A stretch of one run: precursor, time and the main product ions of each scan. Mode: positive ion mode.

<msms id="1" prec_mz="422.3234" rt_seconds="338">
<mz_array>85.031 115.110 163.144 303.203 308.913 320.293 328.034 361.239 370.016 422.323</mz_array>
<intensity_array>0.16 0.15 0.15 0.16 0.16 0.26 0.20 0.19 0.17 1.00</intensity_array>
</msms>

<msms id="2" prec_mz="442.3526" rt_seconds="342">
<mz_array>85.031 161.131 169.052 175.179 245.149 299.893 323.190 353.132 412.152 442.353</mz_array>
<intensity_array>0.13 0.14 0.12 0.15 0.13 0.12 0.12 0.12 0.13 1.00</intensity_array>
</msms>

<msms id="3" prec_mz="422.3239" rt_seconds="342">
<mz_array>115.117 115.969 173.158 219.214 243.195 275.150 357.253 357.848 361.254 422.325</mz_array>
<intensity_array>0.21 0.21 0.16 0.17 0.18 0.23 0.16 0.16 0.18 1.00</intensity_array>
</msms>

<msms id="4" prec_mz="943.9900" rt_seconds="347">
<mz_array>266.147 517.705 518.227 762.408 780.578 848.298 853.351 874.941 894.804 943.991</mz_array>
<intensity_array>0.28 0.23 0.23 0.22 0.21 0.24 0.24 0.21 0.36 1.00</intensity_array>
</msms>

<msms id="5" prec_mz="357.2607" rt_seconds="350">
<mz_array>82.949 153.091 156.932 214.192 332.304 343.067 354.072 355.154 355.264 357.260</mz_array>
<intensity_array>0.18 0.14 0.11 0.15 0.11 0.12 0.12 0.15 0.11 1.00</intensity_array>
</msms>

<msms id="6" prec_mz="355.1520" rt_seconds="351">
<mz_array>142.934 220.939 245.227 262.224 269.242 273.115 275.199 336.280 353.360 355.154</mz_array>
<intensity_array>0.30 0.21 0.21 0.12 0.14 0.19 0.19 0.16 0.23 1.00</intensity_array>
</msms>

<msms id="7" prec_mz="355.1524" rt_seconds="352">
<mz_array>149.135 178.138 180.078 193.117 263.079 263.241 289.128 345.890 353.155 355.150</mz_array>
<intensity_array>0.16 0.15 0.15 0.17 0.15 0.18 0.14 0.15 0.16 1.00</intensity_array>
</msms>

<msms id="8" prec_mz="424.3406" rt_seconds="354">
<mz_array>85.033 187.031 267.086 277.006 365.117 367.262 387.158 406.170 407.081 424.340</mz_array>
<intensity_array>0.08 0.07 0.06 0.10 0.06 0.06 0.07 0.09 0.06 1.00</intensity_array>
</msms>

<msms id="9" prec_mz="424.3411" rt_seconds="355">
<mz_array>85.028 131.000 139.114 279.002 283.195 299.955 303.181 387.102 405.167 424.343</mz_array>
<intensity_array>0.07 0.06 0.07 0.11 0.09 0.07 0.07 0.06 0.14 1.00</intensity_array>
</msms>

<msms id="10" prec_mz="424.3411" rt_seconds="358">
<mz_array>85.027 222.974 322.227 322.312 323.309 387.159 405.157 406.134 406.165 424.342</mz_array>
<intensity_array>0.18 0.23 0.17 0.43 0.21 0.22 0.17 0.17 0.18 1.00</intensity_array>
</msms>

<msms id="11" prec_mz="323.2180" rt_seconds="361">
<mz_array>233.191 281.148 281.172 283.135 286.035 296.183 311.185 321.213 321.246 323.219</mz_array>
<intensity_array>0.08 0.10 0.13 0.07 0.14 0.07 0.13 0.10 0.07 1.00</intensity_array>
</msms>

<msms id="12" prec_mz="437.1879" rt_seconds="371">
<mz_array>223.137 243.161 261.166 269.171 331.221 341.266 350.245 357.239 375.246 421.216</mz_array>
<intensity_array>0.69 0.70 0.51 0.36 0.53 0.48 0.45 0.53 0.68 1.00</intensity_array>
</msms>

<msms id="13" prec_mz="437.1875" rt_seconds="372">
<mz_array>225.151 243.162 261.171 287.187 331.216 341.260 375.243 404.451 419.184 421.213</mz_array>
<intensity_array>0.47 0.53 0.65 0.49 1.00 0.69 0.77 0.40 0.46 0.52</intensity_array>
</msms>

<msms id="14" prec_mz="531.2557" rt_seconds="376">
<mz_array>159.104 199.099 268.197 363.246 411.305 411.339 451.307 498.493 507.514 531.255</mz_array>
<intensity_array>0.03 0.03 0.03 0.04 0.03 0.04 0.05 0.06 0.04 1.00</intensity_array>
</msms>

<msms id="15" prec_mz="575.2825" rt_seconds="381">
<mz_array>89.063 207.134 328.904 455.330 457.348 471.341 476.205 495.330 495.378 575.285</mz_array>
<intensity_array>0.05 0.04 0.04 0.07 0.06 0.05 0.04 0.06 0.06 1.00</intensity_array>
</msms>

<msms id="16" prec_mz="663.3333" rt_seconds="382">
<mz_array>285.126 350.253 351.178 423.243 543.388 544.388 545.381 626.974 661.452 663.336</mz_array>
<intensity_array>0.05 0.04 0.04 0.05 0.27 0.11 0.07 0.05 0.12 1.00</intensity_array>
</msms>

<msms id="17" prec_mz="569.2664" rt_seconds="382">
<mz_array>189.043 207.053 233.072 277.102 401.253 402.268 421.974 445.283 489.309 569.266</mz_array>
<intensity_array>0.16 0.14 0.15 0.33 0.13 0.12 0.14 0.24 0.47 1.00</intensity_array>
</msms>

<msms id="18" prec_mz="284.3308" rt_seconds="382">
<mz_array>84.960 107.087 139.077 153.123 159.077 169.107 199.164 221.218 265.141 284.330</mz_array>
<intensity_array>0.15 0.10 0.06 0.09 0.12 0.09 0.05 0.07 0.07 1.00</intensity_array>
</msms>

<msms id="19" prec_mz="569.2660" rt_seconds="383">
<mz_array>225.154 242.164 248.911 251.080 331.223 361.064 375.233 393.247 481.534 569.269</mz_array>
<intensity_array>0.17 0.17 0.20 0.17 0.35 0.21 0.19 0.20 0.24 1.00</intensity_array>
</msms>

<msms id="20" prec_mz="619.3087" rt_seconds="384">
<mz_array>195.054 430.819 449.097 499.358 500.356 515.347 539.330 539.422 543.363 619.310</mz_array>
<intensity_array>0.05 0.03 0.04 0.16 0.08 0.08 0.04 0.04 0.04 1.00</intensity_array>
</msms>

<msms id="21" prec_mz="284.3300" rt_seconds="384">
<mz_array>85.101 139.117 153.126 177.164 181.157 193.115 229.206 249.222 253.095 284.329</mz_array>
<intensity_array>0.12 0.07 0.08 0.08 0.06 0.08 0.09 0.13 0.10 1.00</intensity_array>
</msms>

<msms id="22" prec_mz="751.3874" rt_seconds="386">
<mz_array>309.130 437.187 469.196 518.812 631.441 632.443 650.447 651.461 659.371 751.387</mz_array>
<intensity_array>0.04 0.04 0.04 0.04 0.24 0.11 0.05 0.04 0.04 1.00</intensity_array>
</msms>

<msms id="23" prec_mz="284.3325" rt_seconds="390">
<mz_array>98.107 151.139 171.099 177.159 178.173 233.075 265.242 266.186 268.280 284.330</mz_array>
<intensity_array>0.17 0.21 0.28 0.17 0.13 0.15 0.11 0.14 0.22 1.00</intensity_array>
</msms>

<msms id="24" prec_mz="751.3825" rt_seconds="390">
<mz_array>239.088 372.199 478.464 537.382 612.759 622.216 631.445 635.957 666.334 751.392</mz_array>
<intensity_array>0.32 0.19 0.19 0.17 0.21 0.16 0.34 0.18 0.16 1.00</intensity_array>
</msms>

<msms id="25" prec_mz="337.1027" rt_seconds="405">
<mz_array>89.059 111.082 141.168 159.009 167.025 205.010 313.197 319.260 319.288 337.107</mz_array>
<intensity_array>0.17 0.23 0.16 0.14 0.11 0.14 0.12 0.18 0.10 1.00</intensity_array>
</msms>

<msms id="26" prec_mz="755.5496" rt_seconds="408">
<mz_array>99.081 117.090 157.122 158.129 175.132 215.163 233.173 291.218 349.259 755.550</mz_array>
<intensity_array>0.31 0.18 1.00 0.22 0.38 0.50 0.21 0.24 0.21 0.22</intensity_array>
</msms>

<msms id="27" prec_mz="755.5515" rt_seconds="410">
<mz_array>99.081 115.076 117.090 157.122 158.130 175.134 215.165 331.248 450.809 614.703</mz_array>
<intensity_array>0.48 0.42 0.27 1.00 0.45 0.40 0.30 0.22 0.19 0.19</intensity_array>
</msms>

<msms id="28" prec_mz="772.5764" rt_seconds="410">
<mz_array>99.084 157.124 184.074 259.243 291.218 317.207 433.121 566.386 597.904 772.579</mz_array>
<intensity_array>0.20 0.19 0.20 0.29 0.17 0.21 0.18 0.19 0.18 1.00</intensity_array>
</msms>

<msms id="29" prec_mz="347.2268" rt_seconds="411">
<mz_array>174.093 203.112 231.097 232.125 247.086 264.124 271.089 276.870 318.706 347.229</mz_array>
<intensity_array>0.22 0.10 0.09 0.11 0.10 0.12 0.11 0.09 0.10 1.00</intensity_array>
</msms>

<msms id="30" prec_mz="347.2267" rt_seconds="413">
<mz_array>117.091 163.116 189.045 203.115 269.916 277.129 287.130 307.141 325.831 347.226</mz_array>
<intensity_array>0.20 0.20 0.23 0.39 0.24 0.20 0.22 0.22 0.19 1.00</intensity_array>
</msms>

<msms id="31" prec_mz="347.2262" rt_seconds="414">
<mz_array>154.074 191.053 203.118 207.085 213.072 232.136 313.304 326.885 331.281 347.224</mz_array>
<intensity_array>0.21 0.20 0.60 0.24 0.21 0.25 0.33 0.28 0.31 1.00</intensity_array>
</msms>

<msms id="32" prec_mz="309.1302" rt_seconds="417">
<mz_array>200.998 231.031 234.159 252.879 292.885 293.281 307.137 307.273 309.128</mz_array>
<intensity_array>0.11 0.09 0.07 0.09 0.14 0.11 0.11 0.05 1.00</intensity_array>
</msms>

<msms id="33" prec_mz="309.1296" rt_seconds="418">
<mz_array>129.094 218.863 227.055 247.164 255.120 277.876 289.132 292.160 307.267 309.132</mz_array>
<intensity_array>0.18 0.11 0.16 0.21 0.18 0.13 0.20 0.16 0.15 1.00</intensity_array>
</msms>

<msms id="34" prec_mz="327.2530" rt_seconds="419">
<mz_array>109.097 127.112 135.120 151.114 184.951 219.082 237.105 292.885 303.183 327.252</mz_array>
<intensity_array>0.15 0.35 0.18 0.14 0.17 0.15 0.21 0.16 0.25 1.00</intensity_array>
</msms>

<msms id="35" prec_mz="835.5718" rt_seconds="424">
<mz_array>217.170 483.194 617.502 793.520 794.534 795.550 806.469 820.025 831.629 835.577</mz_array>
<intensity_array>0.01 0.01 0.01 0.02 0.02 0.01 0.01 0.01 0.02 1.00</intensity_array>
</msms>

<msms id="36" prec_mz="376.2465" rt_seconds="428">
<mz_array>191.059 203.108 204.064 232.128 247.080 279.035 289.140 307.148 348.172 376.247</mz_array>
<intensity_array>0.08 0.09 0.12 0.10 0.09 0.08 0.10 0.08 0.08 1.00</intensity_array>
</msms>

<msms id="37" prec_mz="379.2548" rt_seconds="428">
<mz_array>118.089 196.124 203.112 226.947 336.204 363.206 376.752 377.199 377.246 379.253</mz_array>
<intensity_array>0.38 0.45 0.44 0.42 0.38 0.39 0.83 0.46 0.54 1.00</intensity_array>
</msms>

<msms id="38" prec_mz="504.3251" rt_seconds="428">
<mz_array>135.081 198.078 395.723 481.267 493.849 494.854 501.816 502.377 502.816 504.325</mz_array>
<intensity_array>0.13 0.15 0.16 0.14 0.14 0.15 0.14 0.38 0.14 1.00</intensity_array>
</msms>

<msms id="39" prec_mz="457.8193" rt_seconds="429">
<mz_array>89.065 97.101 177.111 188.104 308.734 329.175 333.184 449.301 449.334 449.816</mz_array>
<intensity_array>0.58 1.00 0.55 0.65 0.49 0.48 0.92 0.54 0.52 0.58</intensity_array>
</msms>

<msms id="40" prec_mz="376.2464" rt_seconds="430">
<mz_array>173.045 173.134 185.129 203.109 231.078 232.129 295.259 348.231 374.284 376.247</mz_array>
<intensity_array>0.22 0.27 0.36 0.22 0.26 0.31 0.33 0.26 0.22 1.00</intensity_array>
</msms>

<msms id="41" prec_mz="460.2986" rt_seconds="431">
<mz_array>89.062 133.084 140.155 195.129 351.204 437.257 457.351 457.791 458.352 460.300</mz_array>
<intensity_array>0.15 0.14 0.13 0.14 0.20 0.17 0.29 0.12 0.21 1.00</intensity_array>
</msms>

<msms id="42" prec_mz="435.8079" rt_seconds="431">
<mz_array>83.086 133.090 166.083 177.111 217.035 329.185 329.685 340.203 421.238 433.249</mz_array>
<intensity_array>0.50 0.54 0.47 1.00 0.46 0.51 0.57 0.68 0.53 0.50</intensity_array>
</msms>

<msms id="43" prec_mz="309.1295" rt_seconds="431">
<mz_array>200.845 260.212 276.870 286.854 309.129</mz_array>
<intensity_array>0.04 0.05 0.07 0.06 1.00</intensity_array>
</msms>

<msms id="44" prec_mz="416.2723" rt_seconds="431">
<mz_array>89.059 155.203 223.106 277.093 307.183 327.197 371.232 414.083 414.326 416.274</mz_array>
<intensity_array>0.23 0.24 0.30 0.23 0.21 0.22 0.21 0.24 0.29 1.00</intensity_array>
</msms>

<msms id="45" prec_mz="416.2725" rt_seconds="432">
<mz_array>85.098 89.061 117.091 134.090 148.048 177.118 311.179 414.281 414.323 416.277</mz_array>
<intensity_array>0.27 0.20 0.27 0.23 0.26 0.24 0.19 0.28 0.58 1.00</intensity_array>
</msms>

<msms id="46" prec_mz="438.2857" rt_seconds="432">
<mz_array>101.056 135.118 175.132 276.156 311.182 418.330 428.286 435.778 436.281 438.291</mz_array>
<intensity_array>0.53 0.53 0.53 0.57 0.48 0.52 0.71 0.47 0.45 1.00</intensity_array>
</msms>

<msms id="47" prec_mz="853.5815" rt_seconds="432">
<mz_array>133.084 284.810 299.197 299.928 336.120 537.295 559.272 820.886 849.633 853.586</mz_array>
<intensity_array>0.04 0.05 0.08 0.04 0.04 0.06 0.04 0.05 0.05 1.00</intensity_array>
</msms>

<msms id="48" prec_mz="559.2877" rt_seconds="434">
<mz_array>237.219 291.704 387.267 391.267 439.336 455.326 479.338 485.248 515.280 559.289</mz_array>
<intensity_array>0.04 0.05 0.05 0.04 0.08 0.09 0.08 0.04 0.05 1.00</intensity_array>
</msms>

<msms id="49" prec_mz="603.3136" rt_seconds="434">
<mz_array>141.128 239.091 289.050 309.039 352.193 483.361 562.374 563.381 600.795 603.317</mz_array>
<intensity_array>0.07 0.06 0.07 0.05 0.06 0.07 0.05 0.05 0.05 1.00</intensity_array>
</msms>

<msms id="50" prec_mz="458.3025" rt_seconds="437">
<mz_array>99.079 115.075 157.120 188.102 242.840 281.188 333.219 437.789 455.793 458.302</mz_array>
<intensity_array>0.07 0.16 0.07 0.07 0.07 0.08 0.07 0.11 0.16 1.00</intensity_array>
</msms>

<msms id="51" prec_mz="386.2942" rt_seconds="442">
<mz_array>115.076 115.112 117.092 118.097 173.120 173.156 175.133 231.155 233.172 327.270</mz_array>
<intensity_array>0.15 0.23 1.00 0.15 0.14 0.14 0.35 0.14 0.36 0.14</intensity_array>
</msms>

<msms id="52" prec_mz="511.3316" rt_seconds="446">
<mz_array>89.051 133.096 161.042 174.084 273.119 298.168 325.270 494.427 500.719 511.337</mz_array>
<intensity_array>0.07 0.07 0.07 0.07 0.06 0.06 0.07 0.08 0.07 1.00</intensity_array>
</msms>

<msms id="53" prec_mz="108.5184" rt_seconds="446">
<mz_array>98.014 99.513 99.532 106.016 108.522</mz_array>
<intensity_array>0.30 0.46 0.30 0.31 1.00</intensity_array>
</msms>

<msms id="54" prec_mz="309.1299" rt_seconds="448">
<mz_array>137.132 175.126 202.854 205.081 258.871 269.256 276.864 286.864 294.196 309.132</mz_array>
<intensity_array>0.10 0.07 0.06 0.10 0.13 0.13 0.05 0.09 0.13 1.00</intensity_array>
</msms>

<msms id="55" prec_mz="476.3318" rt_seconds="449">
<mz_array>81.033 99.080 101.095 115.074 117.090 157.123 159.137 175.133 233.175 353.229</mz_array>
<intensity_array>0.29 0.44 0.24 0.44 0.72 1.00 0.25 0.37 0.39 0.25</intensity_array>
</msms>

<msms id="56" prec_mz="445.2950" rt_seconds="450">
<mz_array>86.107 89.059 116.119 217.108 254.151 325.209 360.214 397.250 442.794 445.295</mz_array>
<intensity_array>0.18 0.13 0.15 0.14 0.15 0.13 0.14 0.16 0.13 1.00</intensity_array>
</msms>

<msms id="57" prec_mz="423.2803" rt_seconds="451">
<mz_array>99.082 115.073 115.113 117.091 173.154 175.133 233.176 272.191 307.169 423.283</mz_array>
<intensity_array>0.23 0.25 0.74 0.71 0.66 0.36 0.43 0.28 0.23 1.00</intensity_array>
</msms>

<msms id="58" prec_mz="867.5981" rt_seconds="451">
<mz_array>225.160 332.315 333.969 369.269 537.119 595.476 596.127 831.681 863.761 867.602</mz_array>
<intensity_array>0.06 0.06 0.06 0.07 0.06 0.06 0.06 0.06 0.06 1.00</intensity_array>
</msms>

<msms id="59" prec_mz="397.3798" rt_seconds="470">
<mz_array>109.104 129.091 137.132 175.146 203.180 207.211 296.290 343.229 352.833 397.381</mz_array>
<intensity_array>0.39 0.32 0.24 0.29 0.26 0.27 0.37 0.34 0.25 1.00</intensity_array>
</msms>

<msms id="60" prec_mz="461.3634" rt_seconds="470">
<mz_array>81.031 115.113 117.092 173.155 174.155 214.153 231.200 233.177 347.173 429.282</mz_array>
<intensity_array>0.30 0.71 0.34 1.00 0.16 0.43 0.52 0.21 0.20 0.36</intensity_array>
</msms>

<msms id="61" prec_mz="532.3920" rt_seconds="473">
<mz_array>81.032 99.081 115.077 117.091 157.124 175.135 215.168 233.173 291.217 530.409</mz_array>
<intensity_array>0.42 0.48 0.20 0.52 1.00 0.54 0.48 0.43 0.22 0.25</intensity_array>
</msms>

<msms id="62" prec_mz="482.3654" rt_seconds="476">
<mz_array>81.031 101.096 115.075 115.112 117.092 173.154 175.133 231.196 233.176 291.216</mz_array>
<intensity_array>0.27 0.09 0.11 0.76 0.66 1.00 0.51 0.21 0.31 0.11</intensity_array>
</msms>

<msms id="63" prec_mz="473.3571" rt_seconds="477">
<mz_array>99.080 101.096 115.111 117.092 173.153 175.132 176.135 233.174 234.177 291.216</mz_array>
<intensity_array>0.08 0.08 0.57 1.00 0.41 0.55 0.12 0.34 0.09 0.09</intensity_array>
</msms>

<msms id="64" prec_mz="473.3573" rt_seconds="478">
<mz_array>99.081 101.097 115.075 115.112 117.092 118.096 173.154 175.133 233.175 291.217</mz_array>
<intensity_array>0.10 0.08 0.10 0.43 1.00 0.09 0.35 0.61 0.34 0.11</intensity_array>
</msms>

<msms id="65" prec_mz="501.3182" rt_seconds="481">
<mz_array>173.154 191.022 209.033 249.047 264.058 305.090 362.145 420.189 499.812 501.319</mz_array>
<intensity_array>0.63 0.38 0.45 0.37 0.43 0.38 0.32 0.33 0.33 1.00</intensity_array>
</msms>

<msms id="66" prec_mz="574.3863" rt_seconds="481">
<mz_array>99.079 99.106 210.103 216.167 309.228 358.161 502.548 503.335 511.310 574.387</mz_array>
<intensity_array>0.12 0.08 0.11 0.09 0.10 0.09 0.10 0.08 0.09 1.00</intensity_array>
</msms>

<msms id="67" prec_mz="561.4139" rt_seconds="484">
<mz_array>99.081 101.095 117.091 157.121 175.133 206.136 233.173 273.202 291.217 371.242</mz_array>
<intensity_array>0.67 0.36 0.60 1.00 0.68 0.39 0.44 0.29 0.38 0.30</intensity_array>
</msms>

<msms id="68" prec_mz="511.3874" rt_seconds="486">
<mz_array>101.097 115.112 117.091 173.154 175.133 231.194 233.174 249.203 291.216 445.318</mz_array>
<intensity_array>0.25 1.00 0.58 0.74 0.55 0.26 0.23 0.16 0.14 0.13</intensity_array>
</msms>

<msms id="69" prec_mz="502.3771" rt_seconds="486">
<mz_array>99.082 115.090 115.112 117.091 117.117 173.153 175.133 176.150 233.175 234.176</mz_array>
<intensity_array>0.25 0.10 0.52 1.00 0.09 0.42 0.50 0.10 0.31 0.15</intensity_array>
</msms>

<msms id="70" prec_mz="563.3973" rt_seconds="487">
<mz_array>99.081 117.091 157.123 175.135 206.141 233.169 311.158 465.356 470.314 541.328</mz_array>
<intensity_array>0.33 0.44 1.00 0.55 0.33 0.50 0.28 0.33 0.48 0.45</intensity_array>
</msms>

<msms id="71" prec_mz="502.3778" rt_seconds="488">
<mz_array>99.081 101.097 115.076 115.112 117.092 173.154 175.133 233.176 291.217 349.256</mz_array>
<intensity_array>0.14 0.10 0.16 0.56 1.00 0.50 0.76 0.36 0.17 0.14</intensity_array>
</msms>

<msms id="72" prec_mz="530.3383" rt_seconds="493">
<mz_array>115.108 173.152 174.074 191.016 247.049 251.043 304.105 484.227 528.832 530.341</mz_array>
<intensity_array>0.25 0.24 0.50 0.26 0.62 0.34 0.27 0.37 0.25 1.00</intensity_array>
</msms>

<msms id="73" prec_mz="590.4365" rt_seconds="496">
<mz_array>99.081 101.114 117.092 157.124 175.132 215.164 233.176 251.183 291.219 429.279</mz_array>
<intensity_array>0.61 0.20 0.41 1.00 0.73 0.27 0.44 0.36 0.21 0.28</intensity_array>
</msms>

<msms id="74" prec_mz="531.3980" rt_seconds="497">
<mz_array>115.113 115.130 117.091 173.152 174.157 175.133 176.138 233.173 291.215 349.254</mz_array>
<intensity_array>0.50 0.14 0.75 0.31 0.20 1.00 0.15 0.65 0.19 0.20</intensity_array>
</msms>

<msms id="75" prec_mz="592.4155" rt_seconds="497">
<mz_array>81.033 99.079 117.092 157.122 159.136 175.130 215.164 429.285 506.323 524.348</mz_array>
<intensity_array>0.47 0.35 0.43 1.00 0.51 0.76 0.50 0.38 0.32 0.46</intensity_array>
</msms>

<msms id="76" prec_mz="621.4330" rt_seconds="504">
<mz_array>81.034 99.080 115.076 117.091 157.122 175.134 215.166 429.278 487.323 553.383</mz_array>
<intensity_array>0.23 0.39 0.27 0.25 1.00 0.28 0.39 0.29 0.21 0.25</intensity_array>
</msms>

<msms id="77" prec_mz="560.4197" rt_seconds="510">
<mz_array>115.076 115.112 116.115 117.091 173.154 175.133 233.175 234.177 291.217 349.256</mz_array>
<intensity_array>0.13 0.73 0.08 1.00 0.54 0.75 0.36 0.08 0.10 0.08</intensity_array>
</msms>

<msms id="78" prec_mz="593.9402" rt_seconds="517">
<mz_array>115.112 117.091 157.091 173.153 233.176 261.206 291.194 588.375 590.900 591.398</mz_array>
<intensity_array>0.52 0.63 0.17 1.00 0.21 0.17 0.23 0.26 0.20 0.20</intensity_array>
</msms>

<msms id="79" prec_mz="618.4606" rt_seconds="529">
<mz_array>101.096 115.076 115.112 117.092 173.154 175.134 231.195 233.175 291.218 349.260</mz_array>
<intensity_array>0.20 0.14 0.72 1.00 0.82 0.62 0.16 0.41 0.14 0.15</intensity_array>
</msms>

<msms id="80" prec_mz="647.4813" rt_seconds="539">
<mz_array>101.096 115.075 115.112 117.092 173.154 174.156 175.133 231.195 233.175 291.216</mz_array>
<intensity_array>0.24 0.21 0.68 1.00 0.86 0.13 0.76 0.11 0.54 0.18</intensity_array>
</msms>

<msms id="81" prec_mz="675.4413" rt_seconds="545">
<mz_array>115.112 173.154 233.176 280.187 291.215 407.298 671.464 671.975 672.479 675.447</mz_array>
<intensity_array>0.73 1.00 0.58 0.41 0.74 0.36 0.59 0.67 0.45 0.98</intensity_array>
</msms>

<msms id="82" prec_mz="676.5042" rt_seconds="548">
<mz_array>101.096 115.111 116.114 117.091 173.153 175.133 176.137 231.195 233.174 291.218</mz_array>
<intensity_array>0.22 0.69 0.19 1.00 0.87 0.81 0.24 0.26 0.43 0.36</intensity_array>
</msms>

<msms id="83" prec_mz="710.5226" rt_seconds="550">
<mz_array>115.112 117.090 173.152 175.122 704.457 706.970 707.480 708.071 708.539 710.521</mz_array>
<intensity_array>0.41 0.68 1.00 0.39 0.32 0.42 0.41 0.23 0.34 0.45</intensity_array>
</msms>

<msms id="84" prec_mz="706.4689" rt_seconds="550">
<mz_array>101.097 115.112 117.089 173.153 175.133 231.190 366.290 677.436 704.468 706.473</mz_array>
<intensity_array>0.25 0.39 0.32 0.60 0.28 0.35 0.19 0.18 0.22 1.00</intensity_array>
</msms>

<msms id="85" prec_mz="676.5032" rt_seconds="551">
<mz_array>101.097 115.076 115.112 117.091 173.153 174.158 175.132 231.194 233.173 291.218</mz_array>
<intensity_array>0.12 0.12 1.00 0.77 0.72 0.11 0.67 0.17 0.47 0.14</intensity_array>
</msms>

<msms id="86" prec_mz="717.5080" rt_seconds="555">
<mz_array>101.097 115.068 115.113 117.090 173.153 175.133 233.176 321.185 405.316 505.334</mz_array>
<intensity_array>0.28 0.30 0.61 0.41 1.00 0.64 0.67 0.26 0.28 0.28</intensity_array>
</msms>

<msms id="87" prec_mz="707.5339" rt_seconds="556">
<mz_array>99.082 115.113 117.091 173.153 175.134 252.069 291.212 704.493 704.982 705.473</mz_array>
<intensity_array>0.31 0.63 0.57 1.00 0.37 0.25 0.34 0.29 0.63 0.47</intensity_array>
</msms>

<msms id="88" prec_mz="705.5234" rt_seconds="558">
<mz_array>101.097 115.112 117.091 173.155 175.130 191.164 231.196 233.175 291.220 349.261</mz_array>
<intensity_array>0.22 0.70 0.95 0.83 1.00 0.26 0.39 0.62 0.29 0.31</intensity_array>
</msms>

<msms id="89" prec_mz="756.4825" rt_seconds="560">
<mz_array>83.057 173.154 291.220 699.498 717.558 727.509 728.009 728.510 729.016 756.489</mz_array>
<intensity_array>0.07 0.09 0.11 0.07 0.07 1.00 0.62 0.33 0.19 0.19</intensity_array>
</msms>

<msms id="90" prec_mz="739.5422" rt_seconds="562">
<mz_array>115.112 117.091 173.153 175.131 735.499 736.005 736.496 737.512 737.567 739.544</mz_array>
<intensity_array>0.31 0.57 1.00 0.42 0.36 0.53 0.33 0.32 0.41 0.66</intensity_array>
</msms>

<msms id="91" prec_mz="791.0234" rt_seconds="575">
<mz_array>101.069 715.949 756.521 757.028 757.527 758.026 758.534 762.107 774.996 787.058</mz_array>
<intensity_array>0.05 0.05 0.82 1.00 0.22 0.14 0.09 0.05 0.07 0.06</intensity_array>
</msms>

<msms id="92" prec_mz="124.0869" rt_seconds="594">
<mz_array>123.093 124.033 124.086</mz_array>
<intensity_array>0.23 0.10 1.00</intensity_array>
</msms>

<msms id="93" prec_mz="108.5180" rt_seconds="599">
<mz_array>74.937 88.004 90.944 92.941 96.993 98.000 98.016 98.953 100.015</mz_array>
<intensity_array>0.52 0.79 0.52 0.50 0.62 0.83 0.67 0.33 1.00</intensity_array>
</msms>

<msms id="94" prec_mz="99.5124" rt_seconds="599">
<mz_array>88.029 89.006 91.028 97.011 97.031 97.953 98.008</mz_array>
<intensity_array>0.47 0.34 0.34 1.00 0.43 0.34 0.37</intensity_array>
</msms>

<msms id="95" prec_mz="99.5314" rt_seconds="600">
<mz_array>78.999 79.017 80.020 80.994 88.005 88.024 91.030 97.009 97.029 98.010</mz_array>
<intensity_array>0.41 0.81 0.48 1.00 0.39 0.44 0.85 0.85 0.89 0.48</intensity_array>
</msms>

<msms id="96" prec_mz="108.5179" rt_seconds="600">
<mz_array>77.999 79.020 89.967 90.946 96.009 98.013 98.032 99.016 100.019 106.014</mz_array>
<intensity_array>0.64 1.00 0.55 0.29 0.59 0.73 0.61 0.70 0.43 0.59</intensity_array>
</msms>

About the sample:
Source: Homo sapiens
Instrument: maXis
Sample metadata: method: reverse phase C18, positive ESI, Maxis Impact II; material: skin swab, armpit; time: Week 6; clinical group: healthy
Title: Lululemon clothes study
